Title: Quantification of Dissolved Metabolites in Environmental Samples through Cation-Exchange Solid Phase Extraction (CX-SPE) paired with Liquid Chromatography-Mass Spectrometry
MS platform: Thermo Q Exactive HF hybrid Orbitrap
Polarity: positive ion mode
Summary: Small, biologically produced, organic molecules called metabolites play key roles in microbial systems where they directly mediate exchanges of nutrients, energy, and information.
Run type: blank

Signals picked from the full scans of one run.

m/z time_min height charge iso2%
256.264 3.88 2.2e4 - -
177.113 3.88 2.0e4 - -
109.102 3.88 1.5e4 - -
110.097 3.91 6.2e4 - -
124.112 3.91 2.7e4 - -
398.265 3.91 2.0e4 - -
149.060 3.91 1.8e4 - -
137.071 3.91 1.8e4 - -
137.082 3.91 1.6e4 - -
132.102 3.93 7.9e4 - -
292.015 3.93 5.9e4 - -
244.264 3.93 4.0e4 - -
145.097 3.93 2.9e4 - -
391.190 3.93 2.7e4 - -
128.071 3.93 2.6e4 - -
122.060 3.93 2.5e4 - -
366.211 3.93 2.4e4 - -
82.945 3.93 2.3e4 - -
143.118 3.93 2.3e4 - -
247.166 3.93 2.3e4 - -
181.097 3.93 2.1e4 - -
242.284 3.93 1.7e4 - -
193.159 3.93 1.7e4 - -
94.053 3.93 1.6e4 - -
297.181 3.95 3.4e4 - -
227.184 3.95 3.3e4 - -
289.249 3.95 1.6e4 - -
156.138 3.95 1.5e4 - -
164.120 3.96 3.5e4 - -
214.180 3.96 2.8e4 - -
258.279 3.96 2.4e4 - -
165.139 3.96 2.2e4 - -
255.207 3.96 2.1e4 - -
209.013 3.96 1.9e4 - -
227.139 3.96 1.8e4 - -
84.045 3.96 1.8e4 - -
170.154 3.96 1.6e4 - -
131.082 3.96 1.6e4 - -
195.088 3.98 2.4e4 - -
140.107 3.98 2.3e4 - -
434.039 3.98 1.7e4 - -
166.117 3.98 1.7e4 - -
310.311 3.98 1.5e4 - -
308.197 3.98 1.5e4 - -
314.179 3.99 2.6e4 - -
663.453 3.99 2.6e4 - -
381.110 3.99 2.4e4 - -
316.175 3.99 1.7e4 - -
246.134 3.99 1.6e4 - -
158.118 3.99 1.6e4 - -
717.127 3.99 1.6e4 - -
315.301 4.01 4.4e4 - -
261.121 4.01 2.0e4 - -
212.901 4.01 1.8e4 - -
211.294 4.01 1.8e4 - -
613.245 4.01 1.7e4 - -
141.102 4.01 1.7e4 - -
370.186 4.01 1.5e4 - -
94.046 4.02 2.5e4 - -
108.081 4.02 2.2e4 - -
281.150 4.02 1.8e4 - -
406.204 4.02 1.7e4 - -
257.165 4.02 1.6e4 - -
159.999 4.04 1.9e4 - -
113.046 4.04 1.6e4 - -
382.201 4.06 2.1e4 - -
95.050 4.06 1.9e4 - -
132.056 4.07 2.1e4 - -
182.118 4.07 1.8e4 - -
137.082 4.07 1.8e4 - -
216.067 4.07 1.5e4 - -
340.348 4.07 1.4e4 - -
161.005 4.09 2.5e4 - -
158.081 4.09 2.1e4 - -
140.071 4.09 1.6e4 - -
61.062 4.09 1.6e4 - -
226.108 4.10 2.0e4 - -
127.050 4.12 2.0e4 - -
141.114 4.12 2.0e4 - -
251.223 4.12 1.8e4 - -
140.986 4.12 1.7e4 - -
156.102 4.13 2.3e4 - -
141.066 4.13 1.9e4 - -
169.097 4.13 1.8e4 - -
143.082 4.15 3.4e4 - -
355.102 4.15 2.5e4 - -
82.053 4.15 1.8e4 - -
144.081 4.15 1.6e4 - -
445.030 4.15 1.6e4 - -
354.337 4.17 2.2e4 - -
182.190 4.18 1.5e4 - -
262.144 4.20 2.5e4 - -
150.091 4.20 1.7e4 - -
198.112 4.20 1.7e4 - -
228.215 4.20 1.6e4 - -
158.118 4.20 1.6e4 - -
134.097 4.20 1.6e4 - -
214.127 4.21 2.6e4 - -
113.060 4.21 2.2e4 - -
302.138 4.21 2.0e4 - -
